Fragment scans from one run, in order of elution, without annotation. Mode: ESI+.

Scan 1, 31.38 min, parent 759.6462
strong (>30%): 281.0865 282.1084 503.8843
medium (5-30%): 221.1102 341.0890 342.0903 416.0983 429.1950 430.1048 445.0856 502.5850 503.1389 599.5408 699.7695

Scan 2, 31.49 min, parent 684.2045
strong (>30%): 340.9723 428.9206
medium (5-30%): 267.0276 355.0765
weak (<5%): 221.0566 444.9773

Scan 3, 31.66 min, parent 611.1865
strong (>30%): 355.0085 355.9741
medium (5-30%): 266.9542 281.1163 282.1136 372.0592
weak (<5%): 221.0813 222.1603 268.0438 371.0349 593.8095

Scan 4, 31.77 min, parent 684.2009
strong (>30%): 428.9407
medium (5-30%): 340.9215 354.9611
weak (<5%): 221.0694 266.8876 281.0106 295.1364 358.8671 444.8396 637.8645

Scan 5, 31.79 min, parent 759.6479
strong (>30%): 281.0764 282.1225 503.6653
medium (5-30%): 298.8047 324.7386 342.0470 429.0843 430.0644 446.0042 502.8297 504.3142 582.6818 690.5946
weak (<5%): 741.7836

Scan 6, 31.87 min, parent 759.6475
strong (>30%): 281.0274 282.1266 503.9773
medium (5-30%): 265.1291 341.0952 342.1707 354.9644 429.0875 502.8473 650.2194 652.1262 690.7922 691.7277 741.6219

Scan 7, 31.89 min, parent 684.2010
strong (>30%): 428.9358
medium (5-30%): 266.9963 340.9794 355.0853
weak (<5%): 207.1341 324.9579 358.7491

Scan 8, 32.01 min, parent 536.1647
strong (>30%): 280.9996 502.8673 518.7526
weak (<5%): 221.0809

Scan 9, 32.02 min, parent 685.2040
strong (>30%): 341.0274 428.9569 429.9142
medium (5-30%): 267.0415 342.0356 355.0816 356.1768
weak (<5%): 536.7273 638.5908 666.9402 667.9089

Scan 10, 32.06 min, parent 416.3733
strong (>30%): 328.0162 371.1203
medium (5-30%): 328.9379 343.2785 348.0121 356.0845 357.1581 369.9213 398.2500 399.0094
weak (<5%): 256.0405 341.9615 355.0490 400.1326

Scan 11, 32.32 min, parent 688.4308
strong (>30%): 430.0987 430.9698 432.0575 432.8907 619.7208 641.5844
medium (5-30%): 283.1471 342.7669 344.2301 358.0572 359.0520 446.8182 481.4099 541.9535

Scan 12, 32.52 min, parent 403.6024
strong (>30%): 335.0406 362.0569 385.1706
medium (5-30%): 236.1348 251.0504 256.9524 317.9571 318.7784 329.1725 343.8071 344.8653 357.0557 359.9591 386.1449

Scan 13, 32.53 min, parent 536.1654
strong (>30%): 280.9925 502.8027 518.7643
weak (<5%): 221.1760 298.7623

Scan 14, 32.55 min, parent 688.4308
strong (>30%): 430.9330
medium (5-30%): 343.0004 344.2732 345.0607 357.0482 357.8676 429.1851 430.4093 431.8914 432.9560 511.1411 527.9453 620.9111 641.9146

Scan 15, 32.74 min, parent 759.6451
strong (>30%): 281.1564 282.0240
medium (5-30%): 325.2314 341.0003 341.9947 428.8951 430.1716 502.9460 503.9079 577.7188 584.6011 692.0576 741.9517
weak (<5%): 249.0371

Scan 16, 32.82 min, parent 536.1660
strong (>30%): 280.9832 502.8678 518.7625
weak (<5%): 221.1269

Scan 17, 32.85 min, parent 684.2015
strong (>30%): 340.9530 428.9515
medium (5-30%): 355.0527
weak (<5%): 221.1987 267.0369 280.9966 324.9302

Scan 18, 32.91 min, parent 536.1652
strong (>30%): 281.0144 502.8650 518.7967
medium (5-30%): 518.1224
weak (<5%): 221.1380

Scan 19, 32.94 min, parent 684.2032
strong (>30%): 340.9578 428.9822
medium (5-30%): 355.0179
weak (<5%): 221.0434 266.9656 281.0692 358.3991

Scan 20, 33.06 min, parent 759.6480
strong (>30%): 281.0797 282.1357 502.9636 503.7614
medium (5-30%): 250.2565 266.1419 342.2246 355.9920 416.1314 428.9977 430.0208 504.3396 715.6787 741.4994

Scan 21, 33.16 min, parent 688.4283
strong (>30%): 343.1056 430.8926 432.1526 433.0322 619.7524
medium (5-30%): 221.0918 340.8921 358.1818 430.1007 527.0906 528.7673 551.8182 606.2236 620.8729

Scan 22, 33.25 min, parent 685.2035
strong (>30%): 341.9741 428.9568 429.9166
medium (5-30%): 266.9556 341.1201 355.0434 356.1861 446.1090 532.5989
weak (<5%): 221.0660 268.0418 281.0850 285.9016 676.8643

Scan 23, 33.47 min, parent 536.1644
strong (>30%): 281.0161 502.8429 518.7653
weak (<5%): 221.1613 298.8328

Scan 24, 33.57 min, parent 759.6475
strong (>30%): 281.1142 282.1255 429.9998 502.6575 504.0423
medium (5-30%): 221.0043 248.9116 265.1787 268.1302 298.7773 299.9094 342.0859 503.4073 690.5999

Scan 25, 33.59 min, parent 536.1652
strong (>30%): 281.0113 502.8783 518.7374
weak (<5%): 221.1415

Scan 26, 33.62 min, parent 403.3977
strong (>30%): 334.9096
medium (5-30%): 224.0111 227.0515 240.9512 250.8418 257.0276 259.1388 329.0936 335.9463 343.1347 356.9030 362.1795 385.2337 394.1679

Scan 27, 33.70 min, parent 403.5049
strong (>30%): 334.8303
medium (5-30%): 240.9980 251.0498 273.1372 319.1595 321.0847 327.0403 329.0305 343.0768 345.2260 357.0108 362.0857 382.9104 385.9231

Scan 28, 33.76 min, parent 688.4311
strong (>30%): 341.1757 342.0419 342.9473 357.0512 431.0271 432.8447
medium (5-30%): 221.1741 302.6915 344.1818 356.3264 429.8586 432.0468 447.0008 620.6846

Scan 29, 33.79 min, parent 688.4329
strong (>30%): 343.0515 430.6653 433.0315
medium (5-30%): 344.1328 357.0901 358.1969 429.2351 431.2174 431.9529 535.5959 539.8147 613.6885 619.5914 620.8135

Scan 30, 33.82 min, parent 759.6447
strong (>30%): 281.0218 282.2036 430.0074 502.9635 503.8872
medium (5-30%): 264.9856 265.9993 341.0168 342.0410 355.1789 415.0356 416.0026 429.0986 691.7916

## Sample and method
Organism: Mus musculus
MS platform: LTQ-FT Thermo Scientific
Method: TG positive mode LC-MS, LTQ ion trap
Genotype: wild type
Treatment: fed normal chow diet
Material: hepatocyte lipid droplets
Project: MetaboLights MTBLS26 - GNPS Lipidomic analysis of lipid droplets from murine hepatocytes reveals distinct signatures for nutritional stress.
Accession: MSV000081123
